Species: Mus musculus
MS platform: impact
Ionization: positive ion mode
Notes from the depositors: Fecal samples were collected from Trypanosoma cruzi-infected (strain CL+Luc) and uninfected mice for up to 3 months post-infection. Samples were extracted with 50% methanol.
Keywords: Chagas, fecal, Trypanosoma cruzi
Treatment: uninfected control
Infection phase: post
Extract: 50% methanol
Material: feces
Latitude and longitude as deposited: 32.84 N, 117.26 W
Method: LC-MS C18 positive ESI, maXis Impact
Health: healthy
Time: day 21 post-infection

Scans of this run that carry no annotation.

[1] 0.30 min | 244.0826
#MZ Abundance
244.085 1366
220.987 3691
219.989 2393
218.987 8022
200.977 4373
192.990 3823
191.994 1484
190.993 7876
182.968 1779
172.983 2487
172.096 1199
164.998 2271
164.001 2128
162.998 10000
156.971 1293
154.973 2413
144.988 3081
128.978 1189
126.978 2079
98.983 1214
84.967 1248
84.086 1572

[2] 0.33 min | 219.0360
#MZ Abundance
200.976 2079
190.992 4055
182.966 1821
172.982 2251
164.996 2255
163.998 1620
162.998 10000
161.034 2382
154.974 2390
149.015 2179
147.019 8672
144.989 3521
143.024 2786
137.036 1448
131.022 2019
129.008 6855
126.979 2019
119.024 7251
113.013 1624
111.009 1431
101.013 5820
84.965 6577

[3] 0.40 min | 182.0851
#MZ Abundance
165.058 306
157.008 392
147.049 870
137.084 590
136.980 387
136.080 9243
131.025 298
123.048 4648
120.984 387
120.057 634
119.054 6650
118.070 965
117.063 309
113.014 321
109.068 346
107.054 1595
105.049 1439
103.061 428
95.055 4272
92.063 504
91.060 10000
77.045 565

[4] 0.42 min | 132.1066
#MZ Abundance
105.009 559
87.107 834
86.997 371
86.102 10000
84.964 371
84.087 1169
73.072 344
70.068 527
69.077 1356

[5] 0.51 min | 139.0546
#MZ Abundance
139.055 2712
137.050 3762
121.045 6816
120.046 518
119.040 6489
111.043 596
110.040 3479
103.062 603
95.066 3486
94.050 498
93.050 10000
81.051 1520
67.034 564
66.040 819

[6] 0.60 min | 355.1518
#MZ Abundance
311.203 411
238.005 743
219.997 684
206.049 611
204.091 522
203.056 460
186.078 532
173.048 319
168.071 506
163.062 375
162.059 5796
149.015 342
144.072 634
138.061 1160
133.112 490
132.106 10000
127.040 312
126.061 453
110.076 362
98.065 411
87.106 391
86.102 7480

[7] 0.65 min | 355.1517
#MZ Abundance
280.016 443
256.015 1049
238.008 1910
236.051 548
219.995 681
209.046 419
208.051 399
206.047 536
204.091 779
186.080 552
183.045 384
173.042 384
162.059 7065
138.061 1112
136.085 411
134.063 650
132.106 10000
131.005 454
126.060 396
98.977 380
87.106 572
86.102 7046

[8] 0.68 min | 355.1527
#MZ Abundance
256.019 771
252.025 531
238.005 2625
219.996 1279
208.049 972
206.048 631
200.050 665
191.027 492
167.028 581
163.062 1078
162.059 8760
159.001 553
149.017 654
144.069 492
138.061 1207
134.047 486
132.107 10000
130.091 486
110.074 547
87.106 542
86.102 7158
84.086 737

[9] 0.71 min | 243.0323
#MZ Abundance
238.009 734
236.026 1266
226.042 1137
219.994 726
208.032 2124
207.024 504
200.004 620
199.045 641
196.100 540
190.022 1514
185.048 597
172.011 531
163.063 1243
162.058 10000
144.049 783
134.064 2438
116.076 686
116.056 770
110.076 982
84.087 960
84.050 1580
70.070 956

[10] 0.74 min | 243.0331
#MZ Abundance
241.157 692
238.007 522
236.028 1214
226.041 1521
208.033 2092
200.004 854
196.102 651
190.023 1997
172.012 1140
163.060 721
162.059 10000
151.064 543
144.053 1028
134.064 3208
130.087 551
116.075 796
116.054 933
110.077 601
110.033 584
84.087 1678
84.049 908
70.072 568

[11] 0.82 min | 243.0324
#MZ Abundance
238.006 822
236.029 848
226.042 1304
225.036 243
219.994 487
218.015 505
208.032 2046
207.025 502
200.007 363
199.042 638
190.021 1866
188.038 341
185.047 500
172.012 854
163.062 766
162.059 10000
144.049 940
134.064 1965
132.051 227
120.086 743
116.054 677
110.077 271

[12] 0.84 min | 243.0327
#MZ Abundance
238.005 1019
236.025 1108
226.042 1227
225.033 315
219.994 327
218.014 801
208.033 2140
207.025 322
200.005 616
199.044 839
190.022 1747
189.016 374
188.038 465
185.047 638
172.010 1069
163.062 628
162.059 10000
144.049 859
134.064 1938
120.085 347
116.054 638
109.028 245

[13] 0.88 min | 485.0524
#MZ Abundance
425.022 699
402.033 1821
401.030 4976
384.023 2817
383.020 10000
381.039 1080
365.012 1912
298.026 1678
281.022 614
280.016 5317
262.034 1323
262.005 2234
256.017 3860
246.038 3828
245.034 1032
239.009 1117
238.005 7080
219.995 3679
201.986 810
166.091 609
162.060 1292
136.077 651

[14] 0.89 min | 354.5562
#MZ Abundance
280.014 728
256.018 1158
254.036 1597
238.005 2759
236.025 912
230.044 755
226.040 443
219.995 1814
218.018 685
208.049 7642
199.043 3770
194.050 533
190.030 511
185.048 939
163.062 1165
162.059 10000
144.049 732
136.080 392
134.063 1082
132.106 515
131.006 486
98.981 408

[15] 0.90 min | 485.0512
#MZ Abundance
443.042 654
425.037 801
402.039 869
401.032 7144
384.026 2761
383.020 10000
381.041 768
365.010 1766
302.007 659
298.030 860
281.016 1129
280.015 4678
262.037 1560
262.007 1744
259.011 822
256.016 3101
246.041 3955
239.010 739
238.005 6167
219.995 3511
162.060 1271
126.059 789

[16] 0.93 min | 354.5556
#MZ Abundance
280.013 756
256.016 1887
254.038 1550
238.006 2715
236.025 773
230.046 591
221.039 591
219.995 1521
218.017 494
208.048 5605
199.044 3518
194.050 476
191.027 539
190.039 591
190.021 646
185.042 414
172.012 381
163.061 805
162.059 10000
134.064 1039
120.085 386
98.981 768

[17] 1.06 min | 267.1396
#MZ Abundance
244.025 500
234.955 815
205.099 465
198.019 838
194.914 453
175.124 718
166.088 740
153.046 1096
152.061 1608
150.083 465
136.078 626
134.070 620
123.048 1096
121.089 1096
120.086 10000
110.077 482
102.058 448
100.081 1079
86.105 448
84.086 735

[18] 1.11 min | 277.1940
#MZ Abundance
252.967 2839
236.951 659
235.956 1104
235.184 654
234.955 10000
232.115 654
230.935 747
216.944 1730
208.932 472
206.120 1285
203.948 587
198.934 1439
188.976 565
158.066 544
149.030 758
147.117 626
134.948 472
107.057 846
98.982 456

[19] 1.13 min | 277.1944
#MZ Abundance
252.967 2812
236.954 1328
235.957 1917
235.189 560
234.955 10000
232.111 574
218.941 569
216.944 2817
213.929 811
212.922 635
206.121 1632
198.934 982
183.918 498
169.935 512
152.957 508
149.028 878
129.109 451
120.085 740
110.075 517
107.053 555
72.087 583
70.072 816

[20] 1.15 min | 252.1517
#MZ Abundance
240.058 437
236.952 453
235.954 1335
234.955 10000
234.906 312
217.945 502
216.945 1760
201.931 344
199.921 336
198.933 980
195.117 1072
190.063 385
175.122 623
137.047 482
125.077 308
110.077 429
97.081 409
84.051 320

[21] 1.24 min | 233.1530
#MZ Abundance
216.944 5703
212.924 1467
198.932 4236
187.146 907
168.930 1849
158.931 1707
157.031 943
142.126 2458
141.144 1157
132.106 6084
86.101 6982
74.066 10000

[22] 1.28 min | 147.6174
#MZ Abundance
146.063 786
142.991 764
133.985 818
129.056 978
128.055 2566
118.069 802
117.060 497
107.055 10000
105.051 3271
103.058 850
95.055 807
91.059 1663
84.085 914
77.045 807

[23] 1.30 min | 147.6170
#MZ Abundance
146.064 977
142.990 1056
133.984 592
133.967 580
129.053 635
128.056 1654
118.071 745
117.062 653
112.118 610
107.054 10000
105.050 1904
95.054 623
91.059 1215
84.965 470
84.086 671
79.060 1202
77.045 1251
72.088 842

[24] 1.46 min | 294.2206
#MZ Abundance
277.193 909
240.021 1447
223.014 615
222.011 4680
207.123 835
206.121 10000
204.000 5029
185.990 654
159.095 388
149.064 1016
146.067 372
132.085 388
121.090 401
120.085 3345
107.054 4836
103.059 440
100.083 744
86.103 392
84.965 414
84.086 531
84.051 395
72.087 1171

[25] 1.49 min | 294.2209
#MZ Abundance
277.193 1329
240.019 2091
222.011 6685
220.137 548
207.127 1148
206.121 10000
205.004 584
204.001 5947
185.989 971
159.097 665
149.065 1148
147.050 685
141.072 407
132.085 580
121.089 793
120.086 3513
112.118 584
107.054 4380
103.061 536
100.082 552
84.087 596
72.086 1035

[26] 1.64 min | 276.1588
#MZ Abundance
252.965 2332
236.956 961
235.954 793
234.955 10000
218.006 344
216.945 3010
212.925 397
206.122 432
201.925 507
198.960 375
198.936 947
189.129 599
169.937 428
143.121 591
136.079 507
134.947 414
120.085 344
107.054 335
86.100 564
84.967 463
84.050 507

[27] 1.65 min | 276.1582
#MZ Abundance
257.969 479
252.967 3662
236.950 763
235.954 821
234.955 10000
216.945 3337
213.928 479
199.932 674
198.936 1053
175.118 453
170.967 474
152.957 663
143.120 1000
132.105 468
91.060 447
86.104 826
84.964 706

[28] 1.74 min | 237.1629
#MZ Abundance
234.955 10000
217.944 572
216.945 2666
203.944 900
201.927 820
200.932 611
198.933 1715
183.915 962
178.925 458
169.938 1121
168.927 566
167.922 526
135.033 447
120.087 623
107.055 1550
84.085 436

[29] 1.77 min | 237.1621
#MZ Abundance
234.956 10000
220.135 609
216.943 2026
208.930 726
203.939 574
200.932 743
198.935 1487
183.917 761
174.992 468
169.937 884
168.928 562
167.922 486
145.026 498
140.987 451
107.054 2788
98.981 515
84.967 451

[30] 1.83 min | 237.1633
#MZ Abundance
234.954 10000
220.137 586
218.941 563
216.944 2568
204.947 586
203.940 1250
201.927 726
200.927 586
198.932 1515
186.939 676
184.972 484
183.916 941
169.937 1222
168.929 546
132.085 636
107.054 2878
84.087 428

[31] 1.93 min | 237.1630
#MZ Abundance
234.954 10000
220.135 604
217.946 665
216.943 2373
203.942 842
201.925 466
198.934 2057
183.917 931
169.937 826
107.054 2018

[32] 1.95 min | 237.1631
#MZ Abundance
234.954 10000
220.135 851
217.949 595
216.943 2795
203.942 589
199.932 480
198.935 1416
185.931 602
183.916 747
169.937 905
168.929 602
156.976 474
149.062 535
131.006 492
107.055 4490
84.967 595

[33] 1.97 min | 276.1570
#MZ Abundance
252.964 2163
248.942 362
236.954 971
235.956 488
234.955 10000
216.944 2391
204.946 299
198.933 2057
169.937 342
158.935 374
136.081 1353
119.056 327
118.090 574
116.077 842

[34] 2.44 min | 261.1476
#MZ Abundance
248.944 553
244.941 564
244.120 943
236.952 546
230.932 546
198.116 2727
189.129 674
187.113 546
170.122 1121
152.111 1053
146.066 617
143.123 709
142.055 1227
132.107 3054
132.085 582
130.092 674
130.055 2039
120.085 943
86.102 7915
84.088 1028
84.050 10000
69.077 798

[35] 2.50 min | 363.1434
#MZ Abundance
306.102 267
305.097 1196
304.096 10000
279.119 410
278.116 4231
276.105 314
261.110 381
260.106 4395
257.044 264
233.096 321
232.109 720
205.102 342
150.059 465
140.076 257
136.081 242
132.050 246
113.076 563
111.059 310
86.103 435
86.040 1265
84.087 331
70.073 292

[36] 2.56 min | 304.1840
#MZ Abundance
227.094 971
169.138 797
146.086 2605
145.102 2727
143.077 1086
137.112 782
136.081 1567
132.107 2217
130.091 886
128.111 1316
125.065 3027
123.122 1431
120.085 871
116.075 793
110.066 975
102.097 4922
100.081 10000
97.069 912
86.103 1986
85.035 2239
84.087 1312
74.067 797

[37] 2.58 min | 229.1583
#MZ Abundance
229.158 105
184.977 113
149.065 137
147.118 118
138.072 118
135.072 133
130.091 247
120.085 104
118.079 104
117.078 541
116.075 10000
110.078 336
101.078 114
87.106 194
86.102 7598
84.086 229
74.066 135
72.087 533
71.075 182
70.072 3113
69.077 467

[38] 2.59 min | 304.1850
#MZ Abundance
302.198 983
259.167 784
221.168 767
173.096 724
146.087 2871
145.101 2703
144.108 911
143.075 1577
137.112 845
136.082 1575
132.108 2216
130.093 710
125.065 3496
115.081 883
110.075 1356
102.096 1901
100.081 10000
97.070 802
86.102 1384
85.034 1938
84.086 1566
74.066 1036

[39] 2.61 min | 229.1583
#MZ Abundance
175.991 121
175.125 140
149.063 181
135.086 159
132.107 159
130.092 198
130.072 130
129.107 113
120.087 187
117.079 532
116.075 10000
110.074 138
107.054 122
98.066 170
95.064 122
87.099 190
86.102 6929
84.085 247
72.087 1953
71.077 160
70.071 3708
69.077 227

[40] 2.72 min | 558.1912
#MZ Abundance
558.192 10000
549.680 1092
549.185 1418
508.164 1609
507.667 2549
498.666 2443
498.172 1373
448.143 1609
445.665 1829
445.161 4109
354.143 1148
335.107 1525
282.096 1108
227.108 1216
204.093 1508
187.109 1075
186.081 1479
144.070 1812
138.059 4199
126.059 6787
125.077 1103
84.051 2408

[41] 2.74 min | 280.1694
#MZ Abundance
280.168 5869
245.036 1371
238.157 3152
236.952 1365
236.179 1724
227.026 1312
194.172 1344
194.141 1619
193.137 10000
192.153 1940
177.142 3547
175.126 6602
165.028 1360
147.120 1318
137.064 2598
136.080 3848
129.106 1439
121.081 1766
109.081 2372
107.055 1371
86.102 2424
84.087 2267

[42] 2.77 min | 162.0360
#MZ Abundance
148.044 543
146.062 692
145.056 1040
144.086 348
144.050 7715
143.041 568
134.065 3782
133.056 1050
128.028 614
119.023 419
117.060 1213
117.040 355
116.054 10000
107.053 1185
106.069 639
104.056 429
92.058 482
91.061 433
90.044 444
89.044 3975
79.061 422
63.031 337

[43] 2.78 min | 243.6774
#MZ Abundance
238.042 3323
236.028 1932
228.055 1006
220.033 2461
218.017 881
210.047 3467
208.034 840
202.022 1792
192.037 2094
188.037 1873
178.054 1022
175.124 1681
174.029 926
162.060 10000
161.051 1530
158.096 1313
144.050 1707
130.092 1122
116.055 946
86.103 1444
84.088 986
72.086 1344

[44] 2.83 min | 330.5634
#MZ Abundance
300.042 459
283.034 330
282.031 3657
265.026 224
264.021 1949
256.052 1093
254.037 585
246.011 870
238.042 1310
236.028 333
228.058 456
220.032 960
210.048 765
208.064 487
202.021 825
192.037 491
190.054 501
174.027 231
163.063 876
162.059 10000
144.049 583
134.065 388

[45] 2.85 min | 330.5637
#MZ Abundance
300.042 477
283.035 352
282.031 3601
264.021 1765
256.052 1188
254.037 631
246.011 750
238.042 1276
236.028 375
228.058 479
220.032 1000
218.017 243
210.048 699
208.064 342
202.021 790
192.037 478
190.054 482
174.027 248
163.063 926
162.059 10000
144.049 446
134.065 295

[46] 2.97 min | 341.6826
#MZ Abundance
324.133 1868
306.123 1257
282.031 516
267.112 1310
253.098 787
252.112 947
249.098 574
221.106 1127
207.093 886
178.054 888
167.075 1248
162.059 1244
159.082 582
156.082 754
147.061 886
136.080 851
121.080 593
116.078 552
110.076 10000
86.102 2139
84.086 519
70.071 657

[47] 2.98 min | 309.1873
#MZ Abundance
272.173 1395
266.191 3064
265.213 1460
264.210 10000
262.194 1636
221.169 5792
220.185 4255
215.143 1807
206.122 1518
205.174 3374
203.039 1620
175.124 5792
170.101 2299
158.097 2197
147.120 1481
137.112 3358
120.086 2635
110.077 2465
86.102 4380
84.087 3474
84.050 1658
70.071 1716

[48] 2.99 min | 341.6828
#MZ Abundance
324.131 1110
322.183 580
306.121 1467
288.109 643
267.112 837
253.097 822
252.113 991
221.107 935
178.053 937
175.124 653
167.075 1467
162.060 906
156.082 599
147.058 1133
136.080 956
130.091 782
120.085 676
116.076 731
110.076 10000
93.050 582
86.103 2329
84.086 712

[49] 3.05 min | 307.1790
#MZ Abundance
307.180 2125
265.157 1020
264.208 886
221.109 907
205.172 848
175.123 1256
170.100 4160
156.083 1160
143.092 848
137.065 5625
136.079 1256
130.091 1664
130.071 1637
128.075 3901
120.083 875
116.076 1245
112.092 10000
110.076 2329
91.062 886
86.102 2109
84.087 2249
70.072 8911

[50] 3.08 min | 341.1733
#MZ Abundance
341.174 5747
322.142 2214
297.148 7759
251.146 2421
188.087 1296
175.122 1536
170.123 1688
167.056 1323
166.054 8994
162.060 3665
159.094 1237
138.061 4097
137.067 1337
136.079 1981
126.059 5146
122.065 2800
120.086 2074
116.076 1489
110.075 5693
108.050 10000
86.101 3059
84.087 1277

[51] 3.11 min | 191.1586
#MZ Abundance
191.158 10000
170.075 244
163.128 212
150.121 327
149.112 1378
147.068 983
146.065 7300
144.047 146
136.100 136
132.049 671
129.058 345
128.055 3650
122.064 156
120.084 184
118.072 448
117.062 164
110.077 129
109.035 159
105.050 177
91.060 317
84.088 226

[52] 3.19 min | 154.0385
#MZ Abundance
146.065 4729
145.058 541
144.049 591
133.054 1190
132.050 4700
130.070 2786
130.045 656
129.061 10000
128.053 7388
117.060 612
107.052 726
105.052 734
104.055 1425
102.052 1809

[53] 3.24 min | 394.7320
#MZ Abundance
393.212 10000
300.111 1492
279.136 696
266.038 570
241.146 414
240.093 1093
217.092 457
216.092 2284
201.129 1232
185.170 1326
183.116 467
166.066 420
165.060 409
159.094 481
147.117 402
136.080 1157
120.086 662
110.077 638
86.102 2257
84.088 616
72.087 475
70.072 521

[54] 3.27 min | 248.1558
#MZ Abundance
229.206 530
226.098 1327
225.094 10000
211.076 791
210.071 1604
207.085 449
197.100 545
182.076 778
179.090 617
156.124 462
155.122 6230
131.054 1313
129.143 714
120.062 1055
119.054 815
113.077 1259
112.116 2544
107.054 1388
104.067 789
103.059 617
91.060 992
84.087 1364

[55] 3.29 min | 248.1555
#MZ Abundance
226.097 1322
225.095 10000
211.078 575
210.071 1616
207.085 613
197.100 516
182.076 629
179.089 675
178.082 435
156.125 413
155.122 5781
154.081 386
131.054 1035
120.062 881
119.054 723
113.076 1193
112.117 2203
107.054 1372
104.067 452
103.059 625
91.059 1033
84.087 1417

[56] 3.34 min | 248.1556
#MZ Abundance
229.206 490
226.097 1433
225.094 10000
211.077 551
210.071 1744
207.083 648
197.100 561
182.076 805
179.089 726
156.125 559
155.122 6406
131.054 1437
129.143 561
120.062 930
119.054 887
113.076 1475
112.117 2637
107.054 1310
104.067 508
103.060 715
91.060 1249
84.087 1698

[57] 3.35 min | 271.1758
#MZ Abundance
241.041 1035
223.031 970
212.179 532
211.038 584
206.121 1196
205.020 685
191.074 4336
165.095 2405
163.080 1975
155.122 5273
151.077 847
150.072 5498
149.064 773
148.056 566
135.048 1573
133.069 488
121.070 1482
113.076 838
112.117 4009
108.058 641
107.054 10000
84.087 1617

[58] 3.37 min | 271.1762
#MZ Abundance
241.042 989
223.032 989
206.120 1332
205.021 721
191.074 3909
165.095 2142
163.079 1730
156.125 472
155.122 4663
151.078 906
150.072 5098
149.063 618
148.056 793
135.048 1462
134.078 447
129.143 471
121.070 1904
113.076 1102
112.117 3911
108.058 683
107.054 10000
84.086 1719

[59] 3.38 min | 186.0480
#MZ Abundance
179.044 348
177.026 1196
175.012 835
174.987 429
169.020 1954
159.019 700
156.999 560
151.011 1666
133.001 2058
121.070 10000
107.054 8130
105.051 2754
104.058 569
103.060 4199
95.055 1571
93.075 1169
91.060 1265
77.043 903
56.970 375

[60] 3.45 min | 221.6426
#MZ Abundance
207.125 234
206.121 2096
163.063 348
162.060 2783
149.065 276
148.044 149
144.050 629
134.064 376
121.069 450
116.054 326
108.058 782
107.054 10000
105.050 264
100.081 161
95.056 193
79.060 116
72.088 341

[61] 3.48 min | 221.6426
#MZ Abundance
207.125 130
206.121 2507
176.985 218
165.025 112
163.064 435
162.059 7681
149.063 210
148.044 489
145.054 197
144.049 1390
134.065 1135
121.069 447
120.085 111
116.054 669
112.118 127
108.058 504
107.054 10000
105.049 371
103.057 154
100.081 250
95.053 159
72.088 302

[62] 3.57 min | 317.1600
#MZ Abundance
317.160 9712
287.046 2190
270.030 1008
269.037 1483
252.022 1163
251.026 990
246.143 1221
245.140 10000
202.101 544
177.058 623
159.097 1498
145.032 864
144.086 522
132.086 609
130.092 889
130.070 695
121.089 699
120.086 2327
110.077 1213
86.103 2039
84.085 623
72.088 587

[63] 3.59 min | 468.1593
#MZ Abundance
468.159 10000
455.257 2515
352.077 237
324.230 685
307.204 613
306.219 276
294.220 348
279.175 377
277.193 667
250.146 1019
236.132 2568
235.147 436
207.123 215
206.121 6104
205.137 311
179.074 316
177.059 351
149.064 305
147.049 653
137.064 1017
107.054 558
72.087 307
